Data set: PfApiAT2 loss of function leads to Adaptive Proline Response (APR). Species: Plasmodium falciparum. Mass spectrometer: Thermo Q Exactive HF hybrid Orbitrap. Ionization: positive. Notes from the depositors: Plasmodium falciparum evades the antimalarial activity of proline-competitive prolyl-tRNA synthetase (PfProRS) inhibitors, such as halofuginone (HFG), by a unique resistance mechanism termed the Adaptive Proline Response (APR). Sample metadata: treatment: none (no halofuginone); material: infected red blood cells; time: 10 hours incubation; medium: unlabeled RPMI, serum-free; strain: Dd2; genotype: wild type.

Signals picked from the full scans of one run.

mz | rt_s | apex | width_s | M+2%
174.160 | 595 | 3.2e6 | 8 | -
188.175 | 596 | 4.6e7 | 7 | -
203.150 | 597 | 1.3e7 | 5 | -
74.096 | 601 | 5.4e6 | 2 | -
74.096 | 603 | 5.5e6 | 2 | -
74.096 | 604 | 5.1e6 | 2 | -
146.165 | 604 | 4.9e6 | 4 | -
74.096 | 606 | 5.2e6 | 2 | -
241.154 | 607 | 5.9e6 | 24 | 1
74.096 | 607 | 5.5e6 | 2 | -
74.096 | 610 | 5.6e6 | 2 | -
146.165 | 611 | 5.2e6 | 14 | -
158.027 | 612 | 6.6e6 | 24 | -
74.096 | 613 | 5.5e6 | 4 | -
74.096 | 616 | 5.4e6 | 5 | -
244.165 | 617 | 8.8e6 | 4 | 1
74.096 | 620 | 5.3e6 | 1 | -
74.096 | 621 | 5.0e6 | 1 | -
158.027 | 622 | 6.3e6 | 4 | -
74.096 | 622 | 5.5e6 | 3 | -
146.165 | 624 | 5.6e6 | 5 | -
158.027 | 624 | 6.2e6 | 1 | -
130.159 | 625 | 7.5e6 | 138 | -
399.144 | 625 | 6.1e6 | 6 | 4
74.096 | 626 | 5.4e6 | 3 | -
175.144 | 626 | 4.0e6 | 1 | -
158.027 | 627 | 6.2e6 | 3 | -
74.096 | 627 | 5.1e6 | 2 | -
175.144 | 627 | 4.1e6 | 3 | -
229.154 | 629 | 4.3e6 | 6 | -
198.124 | 630 | 6.6e6 | 5 | -
146.165 | 633 | 1.0e7 | 9 | -
74.096 | 633 | 5.3e6 | 3 | -
74.096 | 635 | 5.5e6 | 2 | -
158.027 | 636 | 6.6e6 | 9 | -
74.096 | 637 | 4.9e6 | 4 | -
280.091 | 637 | 3.8e6 | 5 | -
258.110 | 637 | 5.4e7 | 5 | 1
158.027 | 638 | 6.9e6 | 2 | -
112.112 | 638 | 5.7e6 | 1 | -
146.165 | 639 | 2.8e8 | 2 | -
158.027 | 639 | 7.0e6 | 5 | -
72.081 | 639 | 8.2e6 | 2 | -
74.096 | 639 | 4.2e6 | 1 | -
146.165 | 640 | 4.3e8 | 1 | -
74.096 | 640 | 4.0e6 | 1 | -
112.112 | 641 | 1.0e7 | 3 | -
146.165 | 641 | 4.8e8 | 4 | -
129.139 | 641 | 4.4e7 | 5 | -
72.081 | 641 | 1.1e7 | 3 | -
147.162 | 641 | 5.3e6 | 12 | -
112.112 | 643 | 1.0e7 | 6 | -
146.159 | 643 | 3.4e6 | 9 | -
146.159 | 643 | 3.0e6 | 2 | -
129.139 | 644 | 4.3e7 | 6 | -
72.081 | 644 | 1.0e7 | 2 | -
74.096 | 644 | 4.2e6 | 2 | -
158.027 | 645 | 6.7e6 | 2 | -
158.027 | 647 | 6.9e6 | 2 | -
146.165 | 648 | 2.8e8 | 3 | -
72.081 | 649 | 5.7e6 | 3 | -
130.159 | 649 | 6.1e6 | 3 | -
74.096 | 649 | 4.7e6 | 4 | -
112.112 | 652 | 4.7e6 | 3 | -
158.027 | 653 | 7.0e6 | 6 | -
74.096 | 653 | 4.9e6 | 2 | -
129.139 | 653 | 1.9e7 | 7 | -
158.027 | 655 | 6.4e6 | 2 | -
112.112 | 655 | 4.1e6 | 2 | -
74.096 | 656 | 4.7e6 | 2 | -
72.081 | 656 | 4.3e6 | 3 | -
158.027 | 658 | 6.6e6 | 2 | -
74.096 | 658 | 5.0e6 | 2 | -
72.081 | 658 | 3.5e6 | 2 | -
112.112 | 659 | 3.1e6 | 3 | -
158.027 | 659 | 6.5e6 | 2 | -
130.159 | 660 | 6.9e6 | 15 | -
74.096 | 660 | 5.1e6 | 5 | -
72.081 | 660 | 3.8e6 | 2 | -
246.181 | 661 | 4.2e6 | 4 | -
112.112 | 663 | 2.8e6 | 1 | -
72.081 | 664 | 3.2e6 | 4 | -
112.112 | 664 | 2.8e6 | 2 | -
74.096 | 666 | 3.6e6 | 8 | -
158.027 | 668 | 7.3e6 | 9 | -
184.070 | 669 | 9.3e6 | 2 | -
158.027 | 669 | 8.1e6 | 3 | -
184.073 | 672 | 5.3e8 | 18 | -
146.165 | 672 | 6.9e7 | 3 | -
74.096 | 672 | 3.1e6 | 2 | -
367.138 | 673 | 3.2e7 | 11 | 2
185.076 | 673 | 2.8e7 | 17 | -
242.641 | 673 | 7.5e6 | 6 | -
389.120 | 673 | 5.7e6 | 14 | 3
130.159 | 673 | 4.5e6 | 4 | -
550.205 | 673 | 3.0e6 | 9 | -
206.055 | 673 | 1.9e7 | 21 | -
147.168 | 682 | 6.3e6 | 5 | -
74.096 | 682 | 4.2e6 | 3 | -
189.159 | 688 | 9.9e7 | 6 | -
74.096 | 688 | 4.5e6 | 2 | -
74.096 | 693 | 4.8e6 | 7 | -
146.165 | 694 | 8.8e7 | 52 | -
129.139 | 696 | 7.5e6 | 4 | -
158.027 | 696 | 6.9e6 | 8 | -
147.168 | 697 | 6.1e6 | 4 | -
158.027 | 700 | 6.6e6 | 2 | -
179.128 | 701 | 3.3e7 | 6 | -
357.249 | 701 | 1.5e7 | 6 | 2
158.027 | 703 | 6.7e6 | 2 | -
74.096 | 705 | 5.0e6 | 8 | -
129.139 | 705 | 7.8e6 | 12 | -
147.168 | 705 | 6.2e6 | 3 | -
158.027 | 706 | 6.9e6 | 2 | -
141.958 | 707 | 5.5e6 | 1 | 6
182.985 | 707 | 4.1e6 | 1 | 12
158.027 | 710 | 6.9e6 | 6 | -
74.096 | 713 | 4.9e6 | 6 | -
129.139 | 713 | 6.6e6 | 4 | -
158.027 | 714 | 6.9e6 | 2 | -
215.093 | 715 | 6.1e6 | 453 | -
129.139 | 717 | 5.5e6 | 1 | -
185.128 | 718 | 1.0e7 | 6 | -
74.096 | 718 | 5.3e6 | 3 | -
369.249 | 718 | 4.2e6 | 6 | -
147.168 | 718 | 4.9e6 | 1 | -
158.027 | 719 | 6.8e6 | 1 | -
129.139 | 720 | 5.9e6 | 7 | -
147.168 | 720 | 4.6e6 | 4 | -
74.096 | 722 | 4.5e6 | 2 | -
473.119 | 723 | 3.0e6 | 7 | -
74.096 | 724 | 4.8e6 | 5 | -
147.168 | 725 | 4.7e6 | 2 | -
158.027 | 726 | 7.1e6 | 4 | -
158.027 | 727 | 6.9e6 | 5 | -
74.096 | 729 | 5.1e6 | 5 | -
147.168 | 729 | 4.3e6 | 1 | -
158.027 | 732 | 7.2e6 | 4 | -
74.096 | 733 | 5.1e6 | 3 | -
158.027 | 737 | 6.8e6 | 3 | -
147.169 | 737 | 4.0e6 | 1 | -
214.089 | 738 | 5.6e7 | 494 | -
158.027 | 738 | 7.1e6 | 5 | -
74.096 | 738 | 5.1e6 | 3 | -
147.169 | 742 | 3.8e6 | 1 | -
74.096 | 742 | 5.2e6 | 5 | -
158.027 | 742 | 6.5e6 | 1 | -
158.027 | 744 | 7.1e6 | 8 | -
130.159 | 747 | 7.8e6 | 69 | -
74.096 | 750 | 4.9e6 | 2 | -
147.168 | 751 | 3.8e6 | 1 | -
158.027 | 752 | 6.9e6 | 2 | -
74.096 | 753 | 5.0e6 | 2 | -
146.165 | 754 | 5.2e7 | 17 | -
158.027 | 755 | 6.8e6 | 5 | -
129.139 | 756 | 5.1e6 | 6 | -
158.027 | 759 | 7.1e6 | 5 | -
129.139 | 761 | 4.5e6 | 11 | -
74.096 | 763 | 4.5e6 | 3 | -
158.027 | 764 | 6.8e6 | 2 | -
74.096 | 766 | 4.4e6 | 3 | -
74.096 | 771 | 4.4e6 | 3 | -
147.168 | 772 | 3.3e6 | 1 | -
158.027 | 773 | 7.0e6 | 6 | -
74.096 | 774 | 4.8e6 | 6 | -
74.096 | 779 | 5.1e6 | 2 | -
147.168 | 779 | 3.7e6 | 2 | -
146.165 | 780 | 4.7e7 | 14 | -
74.096 | 780 | 5.0e6 | 2 | -
158.027 | 781 | 6.9e6 | 5 | -
129.139 | 781 | 4.5e6 | 12 | -
158.027 | 783 | 6.6e6 | 2 | -
74.096 | 784 | 5.2e6 | 7 | -
74.096 | 789 | 4.6e6 | 2 | -
158.027 | 789 | 7.3e6 | 7 | -
158.027 | 791 | 6.9e6 | 2 | -
74.096 | 792 | 4.8e6 | 2 | -
158.027 | 794 | 7.2e6 | 7 | -
74.096 | 796 | 5.1e6 | 5 | -
74.096 | 797 | 4.8e6 | 2 | -
74.096 | 800 | 5.0e6 | 5 | -
158.027 | 801 | 6.9e6 | 2 | -
74.096 | 806 | 5.0e6 | 5 | -
158.027 | 807 | 7.8e6 | 7 | -
74.096 | 809 | 4.9e6 | 1 | -
186.221 | 811 | 1.0e8 | 319 | 1
146.165 | 811 | 4.2e7 | 20 | -
130.159 | 811 | 9.0e6 | 53 | -
74.096 | 812 | 5.0e6 | 2 | -
158.027 | 812 | 7.3e6 | 6 | -
74.096 | 813 | 4.9e6 | 5 | -
74.096 | 813 | 4.8e6 | 1 | -
129.139 | 819 | 3.3e6 | 8 | -
74.096 | 819 | 5.0e6 | 3 | -
158.027 | 821 | 6.8e6 | 40 | -
721.333 | 839 | 3.3e6 | 15 | -
721.381 | 839 | 3.0e6 | 5 | -
797.104 | 840 | 4.8e6 | 14 | -
796.998 | 840 | 4.3e6 | 12 | -
797.051 | 840 | 4.9e6 | 15 | -
721.238 | 840 | 3.6e6 | 12 | -
796.946 | 840 | 3.3e6 | 10 | -
721.190 | 841 | 2.9e6 | 10 | -
757.248 | 841 | 4.4e6 | 13 | -
757.198 | 841 | 3.5e6 | 12 | -
757.349 | 841 | 3.9e6 | 13 | -
757.399 | 842 | 4.1e6 | 11 | -
797.209 | 842 | 3.8e6 | 15 | -
757.148 | 842 | 3.3e6 | 15 | -
797.157 | 843 | 4.1e6 | 16 | -
797.262 | 843 | 3.0e6 | 12 | -
757.298 | 844 | 4.3e6 | 14 | -
757.449 | 844 | 3.1e6 | 11 | -
721.285 | 845 | 3.0e6 | 4 | -
158.027 | 862 | 6.3e6 | 9 | -
158.027 | 875 | 6.4e6 | 12 | -
146.165 | 884 | 7.3e6 | 32 | -
158.027 | 885 | 6.1e6 | 7 | -
146.165 | 885 | 7.3e6 | 1 | -
158.027 | 886 | 6.3e6 | 3 | -
146.165 | 892 | 1.0e7 | 7 | -
158.027 | 896 | 7.0e6 | 10 | -
74.096 | 909 | 4.2e6 | 14 | -
74.096 | 920 | 4.2e6 | 7 | -
158.027 | 925 | 7.2e6 | 27 | -
74.096 | 927 | 4.1e6 | 5 | -
74.096 | 930 | 4.2e6 | 7 | -
158.027 | 931 | 7.1e6 | 24 | -
74.096 | 938 | 4.3e6 | 4 | -
74.096 | 940 | 4.1e6 | 3 | -
74.096 | 947 | 4.4e6 | 8 | -
130.159 | 949 | 7.1e6 | 83 | -
74.096 | 954 | 4.7e6 | 2 | -
186.221 | 955 | 8.1e7 | 85 | -
146.165 | 955 | 1.6e7 | 67 | -
158.027 | 957 | 7.3e6 | 9 | -
